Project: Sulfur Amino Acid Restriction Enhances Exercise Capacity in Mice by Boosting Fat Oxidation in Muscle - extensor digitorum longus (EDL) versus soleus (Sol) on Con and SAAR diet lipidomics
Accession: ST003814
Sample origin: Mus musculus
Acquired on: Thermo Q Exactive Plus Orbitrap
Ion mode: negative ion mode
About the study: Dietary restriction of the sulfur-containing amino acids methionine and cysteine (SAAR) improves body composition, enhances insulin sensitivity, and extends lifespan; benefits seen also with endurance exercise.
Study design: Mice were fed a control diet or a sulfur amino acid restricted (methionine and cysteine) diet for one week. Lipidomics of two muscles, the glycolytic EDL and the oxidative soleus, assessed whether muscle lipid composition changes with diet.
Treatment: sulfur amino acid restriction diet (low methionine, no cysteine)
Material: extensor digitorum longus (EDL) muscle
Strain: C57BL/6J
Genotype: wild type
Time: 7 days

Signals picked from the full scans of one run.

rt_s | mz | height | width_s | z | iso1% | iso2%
823 | 832.549 | 5.7e5 | 14 | 1 | 53 | -
823 | 898.577 | 3.6e5 | 22 | 1 | 49 | -
823 | 467.447 | 1.7e5 | 31 | - | - | -
824 | 842.533 | 6.9e5 | 11 | 1 | 35 | -
824 | 863.794 | 4.7e5 | 8 | - | - | -
824 | 679.625 | 4.6e5 | 22 | 1 | 57 | -
824 | 715.494 | 4.3e5 | 8 | 1 | 56 | -
824 | 532.379 | 3.5e5 | 11 | - | - | -
824 | 533.421 | 3.4e5 | 8 | 1 | 53 | -
824 | 326.270 | 2.1e5 | 8 | - | - | -
824 | 952.583 | 1.8e5 | 10 | 1 | 90 | -
824 | 559.437 | 1.8e5 | 10 | - | - | -
824 | 509.294 | 1.7e5 | 8 | - | - | -
824 | 580.540 | 1.5e5 | 7 | - | - | -
824 | 748.549 | 1.3e5 | 7 | - | - | -
824 | 465.358 | 1.3e5 | 12 | - | - | -
824 | 568.495 | 1.2e5 | 7 | - | - | -
824 | 767.686 | 1.1e5 | 7 | - | - | -
824 | 750.670 | 1.0e5 | 4 | - | - | -
825 | 872.580 | 8.3e5 | 8 | 1 | 53 | -
825 | 867.550 | 4.6e5 | 15 | 1 | 59 | -
825 | 785.791 | 3.5e5 | 14 | 1 | 48 | -
825 | 787.203 | 3.3e5 | 12 | 1 | 62 | -
825 | 971.626 | 2.5e5 | 11 | 1 | 71 | -
825 | 908.556 | 2.0e5 | 11 | - | - | -
825 | 637.541 | 1.4e5 | 8 | - | - | -
825 | 808.549 | 1.4e5 | 10 | - | - | -
827 | 863.749 | 1.0e6 | 8 | - | - | -
827 | 522.359 | 8.0e5 | 10 | 1 | 35 | -
827 | 768.498 | 4.1e5 | 14 | 1 | 54 | -
827 | 789.637 | 4.0e5 | 11 | 1 | 57 | -
827 | 587.395 | 1.7e5 | 8 | - | - | -
827 | 670.482 | 1.6e5 | 7 | - | - | -
827 | 551.504 | 1.5e5 | 17 | - | - | -
827 | 801.565 | 1.5e5 | 7 | - | - | -
827 | 565.520 | 1.3e5 | 8 | - | - | -
827 | 918.545 | 1.2e5 | 10 | - | - | -
828 | 869.591 | 2.2e5 | 12 | - | - | -
828 | 894.585 | 1.8e5 | 7 | 1 | 66 | -
828 | 822.565 | 1.4e5 | 11 | - | - | -
828 | 847.563 | 1.3e5 | 6 | - | - | -
828 | 292.025 | 1.2e5 | 6 | - | - | -
828 | 689.647 | 1.1e5 | 8 | - | - | -
830 | 716.602 | 6.2e5 | 8 | - | - | -
830 | 802.563 | 5.5e5 | 14 | 1 | 47 | -
830 | 709.647 | 4.2e5 | 11 | 1 | 66 | -
830 | 817.318 | 3.2e5 | 14 | 1 | 51 | -
830 | 750.510 | 3.1e5 | 12 | 1 | 55 | -
830 | 939.851 | 2.8e5 | 11 | 1 | 61 | -
830 | 788.659 | 1.9e5 | 22 | - | - | -
830 | 726.509 | 1.8e5 | 11 | - | - | -
830 | 867.392 | 1.8e5 | 8 | - | - | -
830 | 701.585 | 1.8e5 | 14 | - | - | -
830 | 880.569 | 1.3e5 | 10 | - | - | -
830 | 846.567 | 1.2e5 | 17 | - | - | -
830 | 731.346 | 1.1e5 | 7 | - | - | -
831 | 725.641 | 9.5e5 | 14 | - | - | -
831 | 773.641 | 4.5e5 | 15 | - | - | -
831 | 607.567 | 3.8e5 | 14 | - | - | -
831 | 341.270 | 3.6e5 | 11 | - | - | -
831 | 800.526 | 3.2e5 | 11 | - | - | -
831 | 837.289 | 2.9e5 | 11 | - | - | -
831 | 956.846 | 2.6e5 | 14 | - | - | -
831 | 984.878 | 1.8e5 | 11 | - | - | -
831 | 249.150 | 1.6e5 | 12 | - | - | -
832 | 834.566 | 1.4e5 | 11 | - | - | -
832 | 835.569 | 1.3e5 | 8 | - | - | -
832 | 775.682 | 1.3e5 | 11 | - | - | -
832 | 243.160 | 1.0e5 | 8 | - | - | -
834 | 967.881 | 3.3e5 | 11 | 1 | 68 | -
834 | 731.624 | 3.3e5 | 12 | - | - | -
834 | 767.532 | 2.4e5 | 17 | - | - | -
834 | 786.302 | 2.0e5 | 18 | - | - | -
834 | 535.400 | 1.5e5 | 7 | - | - | -
834 | 234.976 | 1.3e5 | 7 | - | - | -
835 | 425.364 | 6.8e5 | 10 | 1 | 29 | -
835 | 922.579 | 5.4e5 | 11 | 1 | 57 | 43
835 | 775.620 | 4.9e5 | 14 | 1 | 49 | -
835 | 983.875 | 3.6e5 | 11 | - | - | -
835 | 955.845 | 3.1e5 | 14 | - | - | -
835 | 841.356 | 3.1e5 | 10 | - | - | -
835 | 693.640 | 3.1e5 | 12 | 1 | 49 | -
835 | 692.324 | 2.8e5 | 14 | - | - | -
835 | 593.441 | 2.5e5 | 12 | 1 | 46 | -
835 | 437.342 | 2.2e5 | 19 | - | - | -
835 | 824.523 | 1.9e5 | 10 | - | - | -
835 | 465.307 | 1.9e5 | 15 | - | - | -
835 | 477.279 | 1.5e5 | 7 | - | - | -
835 | 720.658 | 1.5e5 | 7 | - | - | -
835 | 803.651 | 1.4e5 | 15 | - | - | -
835 | 449.254 | 1.4e5 | 15 | - | - | -
835 | 771.626 | 1.2e5 | 15 | - | - | -
835 | 664.635 | 1.1e5 | 21 | - | - | -
835 | 281.176 | 1.0e5 | 18 | - | - | -
836 | 830.571 | 9.9e5 | 10 | 1 | 58 | 20
836 | 824.560 | 9.2e5 | 10 | 1 | 46 | 69
836 | 902.592 | 6.8e5 | 14 | 1 | 61 | -
836 | 503.371 | 5.4e5 | 7 | - | - | -
836 | 665.610 | 5.4e5 | 10 | 1 | 35 | -
836 | 489.376 | 5.1e5 | 6 | - | - | -
